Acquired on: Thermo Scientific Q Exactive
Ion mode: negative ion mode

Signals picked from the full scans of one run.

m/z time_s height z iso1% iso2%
231.135 881 1.3e5 - - -
114.936 888 7.2e5 - - -
337.001 888 2.0e5 - - -
96.999 893 2.7e5 - - -
96.938 896 3.3e5 - - -
156.005 898 1.8e5 - - -
138.020 900 2.3e5 - - -
96.939 901 3.0e5 - - -
121.031 901 2.4e5 - - -
101.061 902 4.9e5 - - -
73.029 903 7.4e5 - - -
100.986 903 1.5e5 - - -
96.939 904 3.2e5 - - -
96.939 905 3.0e5 - - -
156.998 905 2.5e5 - - -
97.001 906 3.0e5 - - -
114.936 906 6.8e5 - - -
176.984 907 1.2e5 - - -
123.989 909 1.3e5 - - -
336.887 911 1.2e5 - - -
106.041 912 8.4e5 - - -
146.966 912 1.7e5 - - -
76.970 913 3.3e5 - - -
114.936 913 6.7e5 - - -
95.980 913 3.7e5 - - -
96.999 914 2.4e5 - - -
96.939 914 2.9e5 - - -
114.936 915 6.7e5 - - -
97.000 915 2.8e5 - - -
114.936 917 6.8e5 1 4 -
96.939 917 2.6e5 - - -
97.000 918 2.7e5 - - -
181.947 921 1.8e5 - - -
97.001 921 1.5e5 - - -
96.939 922 2.7e5 - - -
235.953 922 2.7e5 - - -
96.977 923 2.4e5 - - -
114.936 925 7.3e5 - - -
97.001 926 2.3e5 - - -
114.936 929 7.8e5 - - -
96.939 929 2.7e5 - - -
97.000 931 2.6e5 - - -
114.936 932 7.4e5 - - -
96.939 934 2.5e5 - - -
252.924 934 1.5e5 - - -
194.906 934 5.5e5 - - -
114.936 935 8.2e5 - - -
114.936 939 8.5e5 - - -
96.939 939 2.7e5 - - -
97.000 941 2.8e5 - - -
114.936 943 8.9e5 - - -
97.000 944 3.1e5 - - -
222.134 944 3.7e5 - - -
96.939 946 3.1e5 - - -
125.900 952 3.1e5 - - -
96.939 952 3.5e5 - - -
96.939 954 3.9e5 - - -
97.000 955 3.6e5 - - -
96.961 956 6.3e5 - - -
98.974 956 3.3e5 - - -
96.940 957 2.9e5 - - -
114.936 958 8.0e5 - - -
98.974 958 3.6e5 - - -
97.001 959 4.1e5 - - -
114.936 960 7.5e5 - - -
97.000 961 4.0e5 - - -
98.974 961 3.6e5 - - -
178.960 961 1.2e5 - - -
194.937 961 1.5e5 - - -
97.000 962 3.8e5 - - -
98.974 963 3.7e5 - - -
96.938 966 3.7e5 - - -
97.000 966 4.2e5 - - -
98.974 967 3.7e5 - - -
96.999 967 3.1e5 - - -
96.940 968 3.3e5 - - -
96.939 968 4.3e5 - - -
390.900 968 2.3e5 - - -
412.882 969 2.0e5 - - -
97.000 970 3.8e5 - - -
99.009 971 1.3e5 - - -
97.000 971 4.1e5 - - -
96.939 972 4.2e5 - - -
97.000 973 4.2e5 - - -
114.936 973 6.1e5 1 4 -
96.940 974 3.6e5 - - -
334.879 974 3.3e5 - - -
114.936 975 6.0e5 - - -
97.000 975 3.7e5 - - -
197.895 976 1.7e5 - - -
352.890 976 1.7e5 - - -
98.974 977 3.6e5 - - -
254.913 978 7.7e5 - - -
236.992 978 1.2e5 1 18 -
114.936 978 5.8e5 - - -
274.872 978 2.2e5 - - -
314.880 978 1.9e5 - - -
236.902 978 1.7e5 - - -
97.000 979 3.9e5 - - -
96.938 982 3.7e5 - - -
97.001 982 3.0e5 - - -
114.936 983 5.5e5 - - -
97.000 985 3.6e5 - - -
146.966 985 1.3e5 - - -
142.975 986 1.9e5 - - -
156.926 986 2.4e5 - - -
97.000 987 3.2e5 - - -
125.900 988 1.4e5 - - -
156.926 988 2.6e5 - - -
120.035 989 1.2e5 - - -
143.108 989 4.7e5 - - -
96.960 990 1.4e5 - - -
132.946 990 2.9e5 - - -
196.926 991 4.3e5 - - -
134.926 991 1.4e5 - - -
156.927 991 8.8e5 - - -
96.938 991 2.8e5 - - -
232.902 991 7.7e5 - - -
160.949 991 6.4e5 - - -
157.056 991 4.8e5 - - -
116.960 991 3.6e5 - - -
83.025 991 3.4e5 - - -
299.002 991 1.7e5 1 17 -
143.970 991 1.7e5 - - -
330.879 992 4.6e5 - - -
290.934 992 2.8e5 - - -
256.947 992 9.3e5 - - -
292.923 992 8.7e5 - - -
196.944 992 3.7e5 - - -
238.859 992 2.6e5 - - -
258.945 992 1.6e5 - - -
394.859 992 1.5e5 - - -
298.861 992 1.5e5 - - -
252.892 992 6.0e5 - - -
129.056 992 3.5e5 - - -
160.968 992 3.3e5 - - -
132.946 992 3.3e5 - - -
230.913 992 2.8e5 - - -
390.900 992 1.6e5 - - -
294.921 992 1.5e5 - - -
159.973 992 1.4e5 - - -
139.976 992 1.3e5 - - -
212.957 993 7.2e5 - - -
141.070 993 3.6e5 - - -
98.974 993 2.7e5 - - -
216.994 993 1.6e5 - - -
92.975 993 5.5e5 - - -
296.882 993 3.6e5 - - -
94.972 993 2.1e5 - - -
142.975 993 7.0e5 1 4 -
97.000 993 2.4e5 - - -
96.939 993 2.0e5 - - -
334.838 993 1.8e5 - - -
214.955 993 1.3e5 - - -
129.092 993 2.4e5 - - -
392.880 993 2.0e5 - - -
116.978 993 2.0e5 - - -
354.924 993 1.7e5 - - -
125.900 993 1.2e5 - - -
95.980 994 3.0e5 - - -
76.970 994 2.4e5 - - -
310.934 994 4.9e5 1 10 25
96.977 994 2.3e5 - - -
73.029 995 7.0e5 - - -
256.966 995 4.0e5 - - -
318.864 995 3.3e5 - - -
334.895 995 2.9e5 - - -
378.885 995 2.3e5 - - -
272.895 995 1.7e5 - - -
222.885 995 1.5e5 - - -
194.908 995 1.4e5 - - -
157.986 995 1.4e5 - - -
185.154 995 1.1e5 - - -
159.992 995 4.1e5 - - -
280.908 995 3.1e5 - - -
282.887 995 1.6e5 - - -
412.882 995 1.5e5 - - -
320.843 995 1.2e5 - - -
380.864 995 1.1e5 - - -
97.977 995 1.1e5 - - -
314.905 995 7.5e5 - - -
376.906 995 6.2e5 1 8 20
83.025 995 4.2e5 - - -
280.927 995 4.0e5 - - -
260.879 995 3.2e5 - - -
214.939 995 2.9e5 - - -
141.068 995 2.7e5 - - -
374.926 995 2.2e5 - - -
107.036 995 1.3e5 - - -
302.890 996 6.3e5 - - -
216.928 996 5.6e5 - - -
156.001 996 3.9e5 - - -
400.867 996 1.9e5 - - -
338.950 996 1.8e5 - - -
364.890 996 1.3e5 - - -
129.032 996 1.2e5 - - -
240.890 996 1.1e5 - - -
144.975 996 3.9e5 - - -
180.952 996 3.1e5 - - -
99.038 996 1.3e5 - - -
